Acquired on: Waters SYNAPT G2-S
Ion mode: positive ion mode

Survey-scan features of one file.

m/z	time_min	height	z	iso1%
141.004	19.68	1.4e2	-	-
267.040	19.70	2.0e2	-	-
611.189	19.70	1.9e2	-	-
258.279	19.70	1.6e2	-	-
360.954	19.70	1.5e2	-	-
663.453	19.70	1.3e2	-	-
466.006	19.72	2.3e2	-	-
345.073	19.72	1.9e2	-	-
570.596	19.72	1.6e2	-	-
834.233	19.73	4.3e2	1	82
323.994	19.73	3.9e2	-	-
799.248	19.73	3.2e2	-	-
480.984	19.73	2.1e2	-	-
460.476	19.73	1.6e2	-	-
344.978	19.73	1.5e2	-	-
194.154	19.75	3.3e2	-	-
354.283	19.75	3.2e2	-	-
711.204	19.75	2.9e2	-	-
752.235	19.75	2.5e2	-	-
173.078	19.75	1.6e2	-	-
181.171	19.75	1.6e2	-	-
438.951	19.75	1.5e2	-	-
688.200	19.75	1.5e2	-	-
449.022	19.75	1.3e2	-	-
182.192	19.77	2.2e2	-	-
156.966	19.77	1.8e2	-	-
715.157	19.77	1.5e2	-	-
203.062	19.78	3.3e2	-	-
399.251	19.78	2.3e2	-	-
751.219	19.78	2.2e2	-	-
443.031	19.78	2.1e2	-	-
243.991	19.78	1.4e2	-	-
165.113	19.80	2.6e2	-	-
801.240	19.80	1.6e2	-	-
694.181	19.80	1.6e2	-	-
187.126	19.80	1.6e2	-	-
526.013	19.80	1.2e2	-	-
685.194	19.82	4.2e2	-	-
308.013	19.82	3.7e2	-	-
525.012	19.82	1.8e2	-	-
303.046	19.82	1.7e2	-	-
780.241	19.82	1.3e2	-	-
611.180	19.84	3.7e2	-	-
309.007	19.84	3.5e2	-	-
140.988	19.84	2.8e2	-	-
103.006	19.84	2.7e2	-	-
226.180	19.84	2.5e2	-	-
316.994	19.84	1.7e2	-	-
340.982	19.84	1.3e2	-	-
125.107	19.84	1.3e2	-	-
209.152	19.84	1.2e2	-	-
281.050	19.84	1.2e2	-	-
385.002	19.85	2.4e2	-	-
466.004	19.85	2.1e2	-	-
240.004	19.85	1.9e2	-	-
761.220	19.87	3.3e2	1	51
460.477	19.87	2.1e2	-	-
107.060	19.87	1.6e2	-	-
344.979	19.87	1.4e2	-	-
262.980	19.89	4.1e2	-	-
243.986	19.89	2.4e2	-	-
268.033	19.89	2.3e2	-	-
303.021	19.89	2.0e2	-	-
141.005	19.89	1.9e2	-	-
123.040	19.89	1.8e2	-	-
289.036	19.89	1.7e2	-	-
612.170	19.89	1.5e2	-	-
550.626	19.92	3.8e2	-	-
133.064	19.92	3.2e2	-	-
346.311	19.92	2.0e2	-	-
481.978	19.93	1.8e2	-	-
761.205	19.93	1.5e2	-	-
202.067	19.93	1.4e2	-	-
693.168	19.95	1.9e2	-	-
687.210	19.95	1.8e2	-	-
161.041	19.97	2.7e2	-	-
359.237	19.98	2.0e2	-	-
225.023	20.00	2.2e2	-	-
525.005	20.00	2.0e2	-	-
536.164	20.00	1.8e2	-	-
229.004	20.00	1.6e2	-	-
303.015	20.00	1.6e2	-	-
360.959	20.00	1.4e2	-	-
258.992	20.02	3.5e2	-	-
170.129	20.02	3.0e2	-	-
143.019	20.02	2.6e2	-	-
466.999	20.02	2.5e2	-	-
107.009	20.02	1.5e2	-	-
705.129	20.02	1.3e2	-	-
465.004	20.04	3.5e2	-	-
278.952	20.04	2.0e2	-	-
175.133	20.04	1.9e2	-	-
244.981	20.05	2.3e2	-	-
181.170	20.05	1.8e2	-	-
200.974	20.05	1.6e2	-	-
209.155	20.05	1.4e2	-	-
562.979	20.05	1.4e2	-	-
663.450	20.05	1.2e2	-	-
480.970	20.07	1.9e2	-	-
731.127	20.07	1.5e2	-	-
